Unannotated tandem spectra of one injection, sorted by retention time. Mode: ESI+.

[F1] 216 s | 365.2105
strong (>30%): 215.1284 252.2104 347.2127 363.1786
medium (5-30%): 99.0401 126.1026 137.0992 181.0509 183.0999 192.0540 206.0842 210.1234 216.1266 249.1618 283.1714 307.0161 327.2393 363.2213

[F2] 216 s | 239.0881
strong (>30%): 239.0856
medium (5-30%): 95.0881 179.1025 195.0290 210.0914

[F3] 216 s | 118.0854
strong (>30%): 118.0848
medium (5-30%): 76.0316

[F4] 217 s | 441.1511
strong (>30%): 441.1503
medium (5-30%): 80.0565 86.0973 89.0595 101.0577 113.0641 133.0802 163.0477 163.1125 177.1114 207.0627 208.1050 265.0441 315.2382 396.2517 421.2502 439.2413 439.2645

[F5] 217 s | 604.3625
strong (>30%): 133.0849 175.0965 177.1109 221.1356
medium (5-30%): 77.0383 117.0653 131.0691 167.0852 169.0781 183.0585 205.1263 227.0876 285.0623 292.1326 323.1780 407.1388 444.2671 456.7733

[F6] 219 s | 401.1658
strong (>30%): 205.0944 217.0817 299.1653 315.0888 331.1143 383.1505 384.1496
medium (5-30%): 82.0700 131.0890 149.0283 199.0717 221.1299 223.1768 248.1012 286.1796 307.0764 356.9895 399.1311

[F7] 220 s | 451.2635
strong (>30%): 89.0623 103.0411 133.0856 177.1154 201.1127 283.1549 449.2321
medium (5-30%): 134.0821 137.0634 166.0893 220.1313 221.1277 232.1305 250.1008 254.1488 277.0947 310.1413 331.1703

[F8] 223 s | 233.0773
strong (>30%): 233.0756
medium (5-30%): 101.0613 175.1003 188.0797 215.1309 217.1112
weak (<5%): 216.1768

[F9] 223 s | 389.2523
strong (>30%): 389.2498
medium (5-30%): 141.0633 142.0795 187.0343 205.0946 211.0045 215.0806 235.0918 249.0865 292.0782 298.1097 317.2138 351.1233 369.1486 387.2358
weak (<5%): 227.1296 287.1209 387.1988

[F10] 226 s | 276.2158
strong (>30%): 276.2155
medium (5-30%): 87.0446 107.0750 167.1101 186.1842 195.1211 215.0693 217.1077 257.2518 266.0454 267.0650
weak (<5%): 164.0919 185.0976 187.0703 234.2092 250.1319 251.1141 253.8907

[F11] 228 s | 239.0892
strong (>30%): 239.0909
medium (5-30%): 93.0713 139.1132 163.0748 171.1358 215.9491
weak (<5%): 195.1273

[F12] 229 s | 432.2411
strong (>30%): 185.0801 232.9973 376.2391 432.2347
medium (5-30%): 89.0592 107.0836 129.0883 177.1094 187.0942 195.1160 209.1161 258.1113 293.1968 370.2340 399.1965 403.2481 415.1856 417.2763

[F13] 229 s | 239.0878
strong (>30%): 239.0887
medium (5-30%): 123.1132 149.0921 179.0824 237.0285
weak (<5%): 163.0741

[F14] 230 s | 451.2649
strong (>30%): 449.2495 451.2649
medium (5-30%): 89.0574 143.1095 169.0544 173.0804 183.0753 209.0861 232.1218 254.1356 258.1557 267.0767 269.0790 269.1542 349.2104 393.2239 400.2905 449.2042

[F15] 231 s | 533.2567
strong (>30%): 89.0597 133.0862 177.1120 533.2559
medium (5-30%): 103.0325 103.0791 115.0758 151.0911 155.0992 170.9970 221.1362 257.0891 291.1537 319.1561 325.1021 327.1978 498.3316 516.3167

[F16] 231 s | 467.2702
strong (>30%): 467.2735
medium (5-30%): 139.0499 215.0401 222.1237 231.0749 233.0658 253.1054 266.1394 267.1157 267.1490 307.1714 321.1914 331.1347 371.1780 373.2014 431.2395 465.2439 465.2847

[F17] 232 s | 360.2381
strong (>30%): 360.2370
medium (5-30%): 87.0432 95.0877 109.0630 135.0755 145.1244 163.0813 167.0650 177.0535 186.1088 193.0648 213.1091 231.0522 286.1977 299.1730 302.1430 305.2163 341.0375

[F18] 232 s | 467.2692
strong (>30%): 465.2662 467.2726
medium (5-30%): 89.0578 109.0657 139.0472 147.0767 193.1195 197.1184 207.0946 215.0787 227.0759 239.0882 240.0010 251.1225 275.2030 280.1746 305.1460 425.2879

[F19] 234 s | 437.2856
strong (>30%): 133.0834 435.2368 437.2856
medium (5-30%): 89.0588 158.0878 172.0974 177.1164 251.1223 251.1773 265.1051 273.1513 283.1681 288.1526 289.1784 323.1888 399.1304 435.1863 435.2657

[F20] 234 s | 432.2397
strong (>30%): 117.0929 133.0822 137.0579 163.1148 171.1140 177.1127 178.1204 191.1062 229.1385 243.1191 275.2114 301.2233 304.1271 305.1252 306.1381 379.2759 415.2349 420.0554

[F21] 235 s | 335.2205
strong (>30%): 335.2177
medium (5-30%): 133.0855 137.0645 147.1174 190.0541 213.1906 218.1068 230.0197 245.1418 249.1111 254.1908 277.1726 278.1782 293.0242 315.1854 316.1849 317.2010 333.2146

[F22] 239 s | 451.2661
strong (>30%): 451.2627
medium (5-30%): 87.0455 175.1070 175.1526 179.1097 199.1280 201.1147 225.1025 227.1269 249.1481 335.1924 377.2005 393.2212 394.2265 418.2917 433.2636 449.2486 449.2690

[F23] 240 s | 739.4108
strong (>30%): 739.4084
medium (5-30%): 83.0461 119.0854 125.0574 136.0908 141.0906 161.1191 191.0984 202.1313 229.1580 237.1520 239.1468 245.1425 247.1340 315.2604 458.2639
weak (<5%): 95.0851 363.2000

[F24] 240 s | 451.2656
strong (>30%): 449.2558 451.2607
medium (5-30%): 91.0534 114.0499 121.0447 155.1057 229.1383 280.1240 297.1104 298.1068 335.2037 342.7217 361.2085 389.2277 391.1979 393.2199 419.2653 431.2634

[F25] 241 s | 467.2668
strong (>30%): 251.1246 467.2618
medium (5-30%): 109.1006 151.0325 160.0523 166.1027 177.1137 189.0880 206.0928 221.1409 279.1934 283.1695 309.1879 325.1638 363.0322 451.2683 465.2509 465.2834

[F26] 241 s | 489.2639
strong (>30%): 133.0845 489.2653
medium (5-30%): 95.0454 95.0774 154.0587 185.1183 187.1155 191.0926 237.0520 239.0910 314.2490 325.1473 326.1431 329.1948 335.1948 418.2619 443.2359 471.2650

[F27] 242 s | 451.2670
strong (>30%): 393.2259 449.2472 451.2625
medium (5-30%): 113.0898 115.0781 165.0582 177.1134 191.0714 233.1119 261.1177 261.1520 263.1205 263.1688 272.1534 335.1852 336.1837 377.1935 433.2600

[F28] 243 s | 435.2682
strong (>30%): 89.0572 127.0682 133.0875 175.1025 183.1050 225.1146 241.1608 244.1552 253.1423 257.0372 275.1121 295.1513 375.1940 378.2284 399.2079 401.2078 402.2137 433.2669

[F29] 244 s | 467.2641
strong (>30%): 251.1261 467.2682
medium (5-30%): 135.0795 165.0905 175.1188 237.1528 241.0504 252.1264 257.1920 261.0812 261.1083 265.1394 303.2298 340.1302 350.1051 447.2638 449.2669 465.2459

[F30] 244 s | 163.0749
strong (>30%): 105.0321 163.0787

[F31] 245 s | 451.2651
strong (>30%): 449.2449 451.2668
medium (5-30%): 133.0856 140.0505 183.1377 193.0868 250.1566 251.1192 271.1454 309.1624 335.1843 336.1801 367.2552 393.2223 393.2501 433.2498 434.2596 449.2142

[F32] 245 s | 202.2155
strong (>30%): 202.2138
medium (5-30%): 153.9569 183.9088 184.2070 185.0887 187.0908

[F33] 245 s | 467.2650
strong (>30%): 465.2493 467.2653
medium (5-30%): 99.0427 133.0836 135.0818 139.0543 139.1101 213.1460 215.1304 216.1255 233.1105 265.1435 276.0469 291.1574 293.2114 317.1530 449.2619 452.2580

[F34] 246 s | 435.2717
strong (>30%): 435.2688
medium (5-30%): 155.0662 177.1125 184.0750 200.1049 215.1214 221.1384 234.1637 243.1325 295.1233 319.1544 377.2180 392.2138 401.2164 417.2664 433.2144 433.2576 433.3074

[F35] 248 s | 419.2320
strong (>30%): 97.1054 188.0704 245.1368 261.1065 262.1163 363.2129 401.2048 401.2252 419.2379
medium (5-30%): 153.0907 168.0735 176.1189 177.1205 179.0644 219.0985 232.1222 283.0356 292.9120

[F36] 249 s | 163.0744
strong (>30%): 163.0731
medium (5-30%): 97.9892 131.0533 131.9762 140.0862
weak (<5%): 106.0354 128.1213

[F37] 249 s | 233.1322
strong (>30%): 155.0885 185.0326 199.0995 204.0862 217.1002 218.1116 231.1270

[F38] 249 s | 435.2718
strong (>30%): 435.2690
medium (5-30%): 131.0702 165.0955 178.0504 181.0810 183.0673 187.1501 195.0999 205.0424 209.0750 320.1068 331.1087 375.2152 416.1426 418.2640 428.1610 433.2223 433.2544

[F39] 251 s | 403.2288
strong (>30%): 403.2307
medium (5-30%): 162.0763 167.1103 177.1359 193.0466 211.1323 217.1454 227.0892 237.0710 240.1584 259.1758 271.1942 308.1900 361.0768 385.0888 387.2390 401.1929 401.2343

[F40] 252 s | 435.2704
strong (>30%): 435.2720
medium (5-30%): 119.0871 133.0867 175.1181 201.1095 235.1329 237.1278 242.1009 249.1034 265.1034 269.1396 335.1851 375.2119 376.2331 409.1924 417.2628 433.2199 433.2618

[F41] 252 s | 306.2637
strong (>30%): 109.0988 121.0617 123.0424 139.0681 167.1429 171.0092 189.1111 214.2122 221.1189 235.1111 241.0710 242.0872 245.1918 258.2412 288.1534 291.2130 300.1787 306.2606

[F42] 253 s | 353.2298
strong (>30%): 351.2087 353.2275
medium (5-30%): 166.0859 287.1534 294.2091
weak (<5%): 113.1299 173.1303 180.1398 181.0808 182.0404 189.1277 191.1009 209.1138 279.1621 279.1907 282.0404 317.1736 323.1212

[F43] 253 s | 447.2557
strong (>30%): 447.2556
weak (<5%): 127.0798 189.0747 191.1373 193.0520 215.1328 232.0755 275.1690 277.2248 281.1607 289.1300 295.2188 411.2616 412.2236 413.2656 427.1973 431.3444 445.2785

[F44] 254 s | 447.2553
strong (>30%): 447.2573
weak (<5%): 87.0584 109.1096 113.0628 123.0788 188.1383 217.1060 228.1122 247.0420 262.1465 267.1192 282.1037 290.0546 293.1928 313.1128 427.2464 433.2149 445.2513

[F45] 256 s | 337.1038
strong (>30%): 337.1062
medium (5-30%): 135.0814 139.0799 184.0700 212.2027 237.0376 255.1388 286.0864 300.0904 335.2180
weak (<5%): 79.0490 173.1305 209.0736 259.2154 290.1779 303.1561 314.2158 335.1423

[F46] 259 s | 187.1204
strong (>30%): 187.1231
medium (5-30%): 121.9535 163.1132 181.9531

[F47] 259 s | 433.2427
strong (>30%): 433.2480
medium (5-30%): 125.0957 147.1013 159.1165 171.0612 177.0626 195.1190 203.1737 227.1333 228.1255 245.1372 246.1354 357.1887 388.2261 415.2296 415.2404 431.2434 431.2832

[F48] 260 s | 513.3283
strong (>30%): 143.1093 169.1221 513.3292
medium (5-30%): 95.0829 107.0861 124.0830 139.0524 177.1124 182.0637 187.1164 205.0884 247.1420 268.1497 291.1978 371.1266 451.2202 455.2634 477.3275

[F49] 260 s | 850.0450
strong (>30%): 808.0038
medium (5-30%): 151.0743 187.1126 191.0726 267.1827 287.1612 327.1431 355.2474 379.2244 417.2598 439.2722 451.9500 543.9643 563.9763 655.9565 675.9991 683.5410 809.0175

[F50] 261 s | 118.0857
strong (>30%): 118.0863
medium (5-30%): 75.0564

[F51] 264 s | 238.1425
strong (>30%): 163.0721 178.1176 179.1234 179.1422 202.9982 219.1326

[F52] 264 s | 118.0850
strong (>30%): 118.0857
medium (5-30%): 95.0385

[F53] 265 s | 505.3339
strong (>30%): 505.3373
medium (5-30%): 116.0733 141.0923 147.0837 199.1346 251.1630 257.0754 261.1068 329.1751 337.2061 441.3194 485.3005 503.2577 503.3026
weak (<5%): 184.0754 305.1374 375.2059 482.0129

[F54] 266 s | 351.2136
strong (>30%): 165.0914 192.1171 209.0837 211.0872 289.1455 291.0720 293.0938 349.2000
medium (5-30%): 161.0072 196.0959 236.1257 285.0966 287.1018 328.1680 333.2171 335.2005 349.0940

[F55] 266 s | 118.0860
strong (>30%): 118.0856
medium (5-30%): 100.0749

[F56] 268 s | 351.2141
strong (>30%): 119.0849 121.1020 177.0938 177.1103 182.1224 210.2272 219.1050 225.1770 233.1167 235.1404 249.1476 265.1164 277.2607 308.2124 326.1133 327.1589 335.2808 349.1853

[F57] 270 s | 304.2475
strong (>30%): 304.2440
medium (5-30%): 87.0415 104.0645 169.0903 171.1190 172.1176 218.2090 233.1868 242.1378 243.1567 257.0749 268.1715 281.0191 281.0534 285.1686 286.1949 293.0840 297.1908

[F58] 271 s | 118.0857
strong (>30%): 118.0860
medium (5-30%): 90.9009

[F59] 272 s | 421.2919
strong (>30%): 421.2878
medium (5-30%): 139.0791 189.1268 235.1364 345.2477 403.2762 419.2790
weak (<5%): 141.0934 166.0890 174.0976 183.1361 194.1130 199.1317 222.1178 263.2099 341.1881 374.2416 375.2247

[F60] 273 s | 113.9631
strong (>30%): 104.9706 113.9614

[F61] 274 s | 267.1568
strong (>30%): 267.1548
medium (5-30%): 101.0586 131.0873 209.1160 249.1358 251.1584
weak (<5%): 158.0174

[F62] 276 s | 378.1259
strong (>30%): 101.0224 165.0859 173.0918 177.1197 189.0933 193.1023 195.1828 207.1479 209.1194 225.1630 227.0763 279.2325 304.1923 334.1778 337.1062 361.2906 371.0713 376.2766

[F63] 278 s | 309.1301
strong (>30%): 309.1320
medium (5-30%): 137.0631 163.1121 171.0127 213.1371 222.1028 227.1109 245.1505 267.1117 281.1589 291.1652

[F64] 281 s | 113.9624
strong (>30%): 113.9659
medium (5-30%): 108.9537

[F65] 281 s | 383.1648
strong (>30%): 381.1896
medium (5-30%): 81.0677 121.0696 151.1152 163.1128 191.0666 201.0188 217.1232 252.1507 313.0962 321.1696 323.1537 337.1423 339.2230 363.2337 365.1070 368.2578 381.1462

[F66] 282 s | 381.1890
strong (>30%): 381.1871
medium (5-30%): 127.0809 161.1292 166.0702 183.0966 191.0957 205.0927 212.0256 250.1598 261.1530 271.0868 279.2215 321.1736 330.0080 344.1484 346.2487 347.2780 375.2159

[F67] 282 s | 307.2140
strong (>30%): 109.0701 121.0057 142.0559 156.0671 163.1542 171.0075 179.0178 185.0101 185.1311 193.0829 237.1473 251.1905 289.1830 290.2150 305.2441
medium (5-30%): 121.0367 171.0317 265.8771

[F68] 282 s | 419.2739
strong (>30%): 417.2573 419.2704
medium (5-30%): 105.0677 109.0994 137.0933 139.0774 157.0607 161.0589 209.0289 211.0580 222.1266 249.1373 323.0470 361.2040 383.1494 397.1265 400.2468 401.1962

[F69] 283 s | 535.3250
strong (>30%): 533.2925 535.3210
medium (5-30%): 143.1169 147.0802 177.0544 184.0697 224.9970 235.1244 278.1542 283.1896 297.1207 298.2097 305.2098 325.2615 419.2485 433.2513 505.2455 519.3143

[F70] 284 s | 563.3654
strong (>30%): 81.0340 561.3256
medium (5-30%): 119.0499 195.1220 227.1254 241.0757 246.1304 249.1070 277.1379 278.1865 283.1869 335.2131 403.2866 405.1809 421.2228 432.9378 449.2666 480.4901

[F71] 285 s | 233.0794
strong (>30%): 106.0366 176.0693 204.0172 230.0051

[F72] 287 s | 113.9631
strong (>30%): 90.9472 95.9705 113.9608

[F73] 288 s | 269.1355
strong (>30%): 269.1356
medium (5-30%): 93.0675 109.0672 111.1169 134.0991 165.0960 168.1483 191.1833 212.1114 212.2097 227.0570 239.0962 251.1618 267.1598
weak (<5%): 233.1893

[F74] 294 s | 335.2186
strong (>30%): 335.2153
medium (5-30%): 171.1339 317.2016 333.1646 333.2007
weak (<5%): 102.0576 120.0645 149.0980 165.0869 169.0866 201.0125 217.1523 227.0388 233.0690 253.1161 259.1656 277.0717 317.2401

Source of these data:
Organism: Homo sapiens
MS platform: maXis
Preparation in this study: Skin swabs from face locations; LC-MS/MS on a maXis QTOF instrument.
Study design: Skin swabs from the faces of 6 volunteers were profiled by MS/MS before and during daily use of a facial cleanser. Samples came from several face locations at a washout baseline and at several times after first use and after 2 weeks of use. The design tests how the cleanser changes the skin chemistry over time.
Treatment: no cleanser (washout, water only)
Time: end of washout, week 4
Material: facial skin swab
Study: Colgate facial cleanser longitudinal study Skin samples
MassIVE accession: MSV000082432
